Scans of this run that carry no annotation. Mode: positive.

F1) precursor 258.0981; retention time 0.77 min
258.096:100 239.975:1 215.890:1 202.068:1 164.047:1 154.972:1 104.854:1 97.957:1 91.964:1

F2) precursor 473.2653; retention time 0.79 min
456.369:41 455.326:100 445.296:21 414.976:14 413.137:40 404.991:21 401.167:14 397.216:15 392.124:22 390.979:49 375.914:17 323.286:14 320.912:14 267.170:67

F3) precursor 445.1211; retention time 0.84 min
437.173:7 429.207:100 426.768:10 423.419:8 387.205:6 385.057:4 362.939:21 359.438:7 341.196:7 215.139:5 197.060:4 133.171:5

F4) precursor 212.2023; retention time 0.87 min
194.932:60 194.059:49 176.175:17 153.202:83 152.094:100 141.187:47 140.056:16 138.076:39 137.180:23

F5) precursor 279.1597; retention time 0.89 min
261.200:16 251.257:5 221.065:9 220.099:6 209.260:4 205.042:100 195.251:5 179.136:6 160.063:6 149.039:16 131.169:4

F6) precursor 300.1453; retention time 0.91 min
283.240:100 282.275:39 281.340:9 268.265:16 241.022:9 221.116:11 212.166:14 200.190:19 194.246:26 167.117:12 137.129:21 128.970:13 114.144:17 88.061:15

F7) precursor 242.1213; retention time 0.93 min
225.278:36 207.127:100 200.059:44 183.182:16 182.155:21 180.195:7 171.033:18 153.985:8 129.154:39 124.065:36 102.024:42 86.114:13 82.964:9 80.999:5

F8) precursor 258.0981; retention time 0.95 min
258.097:100 212.183:1 129.027:1

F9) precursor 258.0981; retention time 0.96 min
241.265:73 240.262:100 211.246:8 183.162:27 70.063:8 62.038:14

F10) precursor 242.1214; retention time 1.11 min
225.222:100 223.232:7 205.015:15 184.882:6 184.122:30 182.063:21 180.191:17 156.124:21 144.914:13

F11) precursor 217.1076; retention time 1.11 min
199.107:100 176.099:5 173.182:58 158.122:20 155.119:89 129.094:14 111.142:7 81.021:5

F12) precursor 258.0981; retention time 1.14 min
258.097:100 172.988:1 161.012:1 152.917:2 152.848:1 133.048:1 109.925:2

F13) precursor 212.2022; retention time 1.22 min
195.075:100 194.115:45 179.170:52 153.137:7 136.120:31

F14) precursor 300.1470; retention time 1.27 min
283.286:97 282.263:100 281.261:66 273.250:10 268.332:16 257.176:10 251.189:19 236.271:12 226.152:18 212.159:29 199.125:9 189.204:34 123.009:10 80.971:9

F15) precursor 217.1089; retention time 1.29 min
199.063:79 173.185:100 171.180:6 158.097:12 155.185:36 129.067:6

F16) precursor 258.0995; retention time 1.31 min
258.097:100 248.111:1 180.168:1 178.826:1

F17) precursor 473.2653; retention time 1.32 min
455.517:73 428.842:28 415.070:78 413.037:26 399.272:60 391.158:100 388.090:47 384.439:37 315.378:37 303.100:27 269.024:28 267.262:32 228.189:40 195.061:30

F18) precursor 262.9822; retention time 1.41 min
245.297:84 235.195:10 227.283:4 217.874:4 205.229:20 203.261:14 192.204:8 147.186:44 105.048:100 81.081:9

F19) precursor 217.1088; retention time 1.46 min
199.230:100 173.161:50 170.849:10 158.133:13 157.060:14 133.014:6 105.089:5

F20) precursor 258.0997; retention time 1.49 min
258.097:100 209.877:1 170.214:1 157.074:1

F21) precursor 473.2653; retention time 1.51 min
456.547:33 455.167:41 441.291:22 429.096:60 415.103:57 391.215:100 387.928:31 366.860:28 355.176:12 314.252:37 304.165:29 253.315:27 214.171:25 123.095:15

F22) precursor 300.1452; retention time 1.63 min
283.287:93 282.344:100 281.303:17 265.180:8 199.169:7 185.114:14 170.130:5 169.076:8 123.100:30

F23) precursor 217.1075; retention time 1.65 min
199.216:44 176.072:7 173.134:77 157.955:14 155.070:100 111.134:12

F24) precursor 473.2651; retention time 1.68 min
456.326:22 455.280:84 417.499:59 415.325:24 413.097:34 401.209:19 391.460:40 388.144:100 355.090:34 313.191:22 295.296:27 231.162:27 227.076:20 197.107:22

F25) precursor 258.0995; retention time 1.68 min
258.096:100 241.055:2 154.827:1 146.904:2 108.084:1

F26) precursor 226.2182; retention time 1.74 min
209.169:86 208.241:84 193.064:100 191.846:54 185.163:24 166.211:37 162.101:5 152.188:19 150.194:42 136.166:7 100.130:42

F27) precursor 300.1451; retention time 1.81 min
282.237:100 241.220:15 226.170:13 219.023:21 214.902:8

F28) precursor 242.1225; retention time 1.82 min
225.261:100 224.237:100 207.214:28 200.124:12 196.115:8 183.008:6 154.129:35

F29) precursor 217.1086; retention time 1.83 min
199.220:60 173.018:65 158.039:27 157.029:13 155.068:100 131.091:26 130.102:10 129.118:25 128.129:13

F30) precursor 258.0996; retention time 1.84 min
258.096:100 209.062:1 208.844:1 183.062:1 159.036:1 149.130:1 147.023:1 146.865:1 137.838:1 94.034:1

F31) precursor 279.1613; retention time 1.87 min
279.158:35 221.966:38 220.972:100 217.047:32 212.753:31 176.030:36 158.024:33 149.023:41 117.867:35

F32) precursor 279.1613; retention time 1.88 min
261.292:42 220.983:33 219.265:8 205.023:100 191.176:14 181.180:10 173.149:8 167.182:23 155.174:17 149.167:54 93.036:6

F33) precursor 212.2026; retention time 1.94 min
179.207:72 153.190:100 152.178:70 149.950:19 136.164:51 129.046:18 126.164:49 124.084:13

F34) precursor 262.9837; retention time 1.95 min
245.295:100 207.079:26 206.257:26 203.089:14 180.936:18 176.171:19 167.175:13 147.118:7 137.123:32 136.048:10 129.060:29 107.119:8 105.060:75 95.113:9

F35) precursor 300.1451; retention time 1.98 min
284.129:24 283.294:100 273.697:23 268.326:50 253.297:18 233.110:22 216.199:11 213.055:11 211.106:9 199.067:21 125.831:8 111.052:9 109.097:7 80.997:9

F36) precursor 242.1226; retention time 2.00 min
225.231:50 224.254:100 213.214:24 207.168:36 205.178:4 168.164:18 158.171:12 137.154:12 136.033:10 88.085:10 81.060:7

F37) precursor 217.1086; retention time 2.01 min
199.197:57 176.022:12 175.182:8 173.152:93 171.124:7 158.102:17 157.073:4 155.100:100 110.855:5 96.134:4

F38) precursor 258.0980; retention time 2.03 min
258.097:100 236.921:1 124.160:1 118.850:1

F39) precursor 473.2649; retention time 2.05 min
456.274:92 455.030:100 443.119:21 430.993:38 429.003:27 415.076:40 413.025:57 392.007:29 391.212:17 388.059:51 316.906:54 279.054:16 267.105:45 236.943:71

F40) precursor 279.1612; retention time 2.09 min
220.970:96 215.941:85 206.107:100 173.164:75 151.105:75 123.156:72 104.961:71

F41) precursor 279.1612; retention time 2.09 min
261.270:24 233.276:8 221.260:6 217.275:9 205.110:100 164.059:11 149.009:42 123.129:4

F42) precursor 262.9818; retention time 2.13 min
245.174:100 244.107:18 235.182:15 222.909:5 205.101:17 192.080:5 189.083:10 175.097:19 163.145:8 161.171:32 149.095:19 105.087:96

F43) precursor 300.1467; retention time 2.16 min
283.265:100 282.290:60 270.025:15 258.969:16 240.104:24 215.054:11 198.088:24 192.153:12 185.103:15 177.057:13 160.022:12 125.123:12 86.123:8 83.101:8

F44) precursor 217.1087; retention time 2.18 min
199.185:100 173.158:64 159.051:4 158.108:13 155.105:100 129.045:15 128.015:5 111.149:24

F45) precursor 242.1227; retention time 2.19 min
225.152:62 224.171:100 206.000:18 204.154:21 182.078:16 80.942:8

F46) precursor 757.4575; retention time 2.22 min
740.501:47 739.829:100 731.370:21 709.548:10 704.853:9 698.616:4 696.377:10 687.070:7 652.024:10 598.053:5 545.413:10 483.344:4 474.211:19 419.271:4

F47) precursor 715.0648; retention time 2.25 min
698.661:14 697.784:65 697.018:100 692.844:40 679.603:35 675.823:17 668.789:10 655.079:19 633.091:17 630.393:19 625.960:30 444.712:11 300.113:15 284.275:16

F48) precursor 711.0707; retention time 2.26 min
694.498:45 693.396:100 691.825:18 684.475:34 676.458:16 653.334:10 635.474:8 618.142:20 593.521:7 592.522:10 530.255:7 471.145:9 402.921:8 309.159:13

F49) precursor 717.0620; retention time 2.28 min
707.860:7 700.607:17 699.630:100 686.327:15 681.642:12 678.217:6 676.975:8 674.963:11 605.057:10 589.107:9 585.408:9 443.691:9 366.236:8 287.282:8

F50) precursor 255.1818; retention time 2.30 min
237.172:100 225.123:8 219.187:10 212.117:9 210.216:8 209.086:37 201.097:10 194.994:12 166.939:4 149.049:4 148.075:9 118.103:5 113.091:10 91.118:8

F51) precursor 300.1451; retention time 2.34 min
283.142:100 282.255:23 281.238:11 239.265:12 238.245:6 198.087:10

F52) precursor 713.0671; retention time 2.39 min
696.114:47 695.348:100 681.126:16 668.413:13 655.008:10 653.835:12 631.129:15 625.565:12 610.049:30 541.354:9 521.166:13 388.227:15 387.391:14 192.231:10

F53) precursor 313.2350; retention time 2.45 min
295.254:54 281.301:32 269.180:45 257.203:23 255.290:100 253.257:38 245.076:41 239.265:28 231.139:51 205.115:79 197.095:14 185.239:19 181.157:21 91.084:24

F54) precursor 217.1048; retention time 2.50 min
199.109:100 189.076:8 173.202:38 160.840:7 158.121:7 156.054:17 155.062:71 111.145:25 83.117:6

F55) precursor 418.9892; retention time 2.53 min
268.999:10 254.982:10 186.995:100 172.980:21 104.992:65 90.976:5

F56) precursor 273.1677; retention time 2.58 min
244.211:10 241.204:9 226.181:10 215.216:6 214.184:11 212.210:100 145.166:8

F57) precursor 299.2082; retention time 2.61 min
281.294:8 267.260:12 256.216:8 255.058:7 217.075:5 198.117:100 184.123:8 155.149:14

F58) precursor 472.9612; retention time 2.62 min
268.998:19 254.983:79 240.967:41 226.989:8 186.995:100 172.980:88 158.964:12 104.992:43 90.977:15

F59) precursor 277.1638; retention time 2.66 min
259.156:99 249.090:23 245.280:43 231.237:57 221.275:32 219.113:57 216.198:12 203.220:100 167.116:7 161.135:28

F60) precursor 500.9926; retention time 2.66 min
268.999:35 254.983:19 186.996:100 172.980:15 104.992:36

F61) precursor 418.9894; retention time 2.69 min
268.998:6 254.983:6 186.995:100 172.980:22 104.992:90 90.977:7

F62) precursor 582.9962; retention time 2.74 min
268.998:70 254.983:27 186.995:100 172.980:8 104.992:30

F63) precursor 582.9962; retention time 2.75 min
514.984:51 501.034:100 500.163:13 432.979:53 418.935:43

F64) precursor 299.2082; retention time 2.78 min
281.249:9 267.320:11 256.203:12 255.129:6 224.259:6 198.175:100 184.146:5 155.167:20

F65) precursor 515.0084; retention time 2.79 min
268.999:49 186.995:100 128.954:6 104.992:32

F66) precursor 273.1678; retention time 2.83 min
256.057:22 255.298:100 217.263:10 215.038:23 212.199:44 198.092:27 171.174:18 139.027:5 107.983:8

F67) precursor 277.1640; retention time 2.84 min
259.223:100 258.181:16 249.241:49 247.008:20 241.235:21 221.227:18 219.206:14 209.001:13 207.259:11 205.164:12 203.068:74 191.091:16 165.088:13 161.177:9

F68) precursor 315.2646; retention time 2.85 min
315.264:42 254.212:100

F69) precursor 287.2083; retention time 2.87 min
287.208:100 255.183:10 224.968:3 213.150:2 187.036:2 177.067:10 171.839:2 168.819:2 160.799:2 155.119:4 134.938:2 132.118:2 128.954:10 118.036:2

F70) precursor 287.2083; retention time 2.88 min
270.162:25 269.231:49 255.269:100 243.115:27 242.170:32 230.173:14 226.269:49 225.020:17 217.238:16 205.022:21 187.174:48 177.147:55 155.129:20 128.937:17

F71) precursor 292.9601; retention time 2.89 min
275.290:67 274.273:17 265.289:7 251.280:13 237.253:21 233.085:9 232.275:8 203.179:8 195.242:11 161.109:11 160.104:7 151.013:9 128.970:100 101.137:38

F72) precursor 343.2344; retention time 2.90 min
282.267:12 201.148:100 199.109:13

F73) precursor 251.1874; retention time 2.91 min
128.954:100 117.091:11 110.971:4

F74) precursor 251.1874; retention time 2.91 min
233.259:47 215.260:7 207.205:9 193.156:24 175.212:100 161.003:9 159.147:9 155.146:6 153.185:8 128.985:16 123.145:13 120.117:6 117.156:81 89.002:7

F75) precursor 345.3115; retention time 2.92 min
345.311:49 284.259:100 262.982:33 203.165:9 202.162:4 201.159:5 128.953:6 104.992:28

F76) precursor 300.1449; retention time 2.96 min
283.212:100 282.345:79 268.084:38 256.229:20 255.272:67 254.267:95 240.174:38 237.163:10 227.201:13 176.994:10 170.023:10 155.110:25 130.030:17 98.966:15

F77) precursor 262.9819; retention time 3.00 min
205.034:18 203.171:46 180.893:13 177.226:22 175.159:17 147.057:10 137.164:6 135.120:13 128.904:11 109.064:27 105.056:100

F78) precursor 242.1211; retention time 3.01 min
225.254:81 223.240:29 212.136:27 200.196:32 196.181:73 182.123:30 177.149:34 166.011:100 163.198:88 153.083:27 140.099:21 138.069:64 136.070:26 81.036:61

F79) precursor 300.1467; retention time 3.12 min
300.145:100 276.279:1 266.757:1 255.216:1 254.212:7 245.097:1 225.078:1 182.106:1 156.167:1 108.033:1

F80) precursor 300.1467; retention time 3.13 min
283.186:29 281.322:6 254.274:100 185.186:4

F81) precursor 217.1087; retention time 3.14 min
199.120:100 173.179:72 168.185:7 158.123:8 157.007:9 155.052:62 143.184:6 142.160:49 111.073:6 85.038:4

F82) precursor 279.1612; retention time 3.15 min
220.971:100 215.107:26 196.926:32 149.024:41 140.923:24 117.857:29 106.041:29

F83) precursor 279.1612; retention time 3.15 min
261.194:34 251.133:13 243.266:45 237.051:13 235.217:25 223.178:16 221.015:7 220.163:13 205.028:100 202.760:11 195.197:20 177.206:10 167.215:16 149.104:57

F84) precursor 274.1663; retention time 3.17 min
257.202:100 256.303:59 238.292:12 226.160:30 218.121:9 216.126:31 215.149:18 172.176:10 155.930:9 116.082:12

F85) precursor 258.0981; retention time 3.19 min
258.097:100 236.246:1 231.018:3 190.126:1 173.888:1 156.138:11 145.167:1 124.940:1

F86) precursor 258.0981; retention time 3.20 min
241.060:65 231.056:100 226.260:72 223.249:62 222.185:27 217.038:19 102.103:32

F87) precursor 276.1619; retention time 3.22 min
259.283:9 246.294:6 234.293:11 231.998:11 218.139:100 173.183:23 171.179:28 169.008:8 161.024:6 129.141:5 125.163:5

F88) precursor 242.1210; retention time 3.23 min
225.271:100 224.216:59 207.266:12 206.094:90 198.179:15 183.155:46 182.096:6 100.016:32

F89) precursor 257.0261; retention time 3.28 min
230.014:88 172.956:100

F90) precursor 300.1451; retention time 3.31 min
283.280:59 282.287:34 272.198:12 269.277:8 268.282:15 254.222:100 243.174:10 240.292:9 239.254:8 215.253:10 214.096:9 116.150:11 100.089:10 85.119:9

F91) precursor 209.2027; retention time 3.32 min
191.221:100 189.823:15 167.139:32 162.207:9 149.177:16 133.118:15 117.133:7

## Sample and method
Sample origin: Homo sapiens
MS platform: LTQ Orbitrap Velos
Run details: strain: HEK293T; treatment: viral protein E plasmid; time: 48 h; material: cells
Dataset: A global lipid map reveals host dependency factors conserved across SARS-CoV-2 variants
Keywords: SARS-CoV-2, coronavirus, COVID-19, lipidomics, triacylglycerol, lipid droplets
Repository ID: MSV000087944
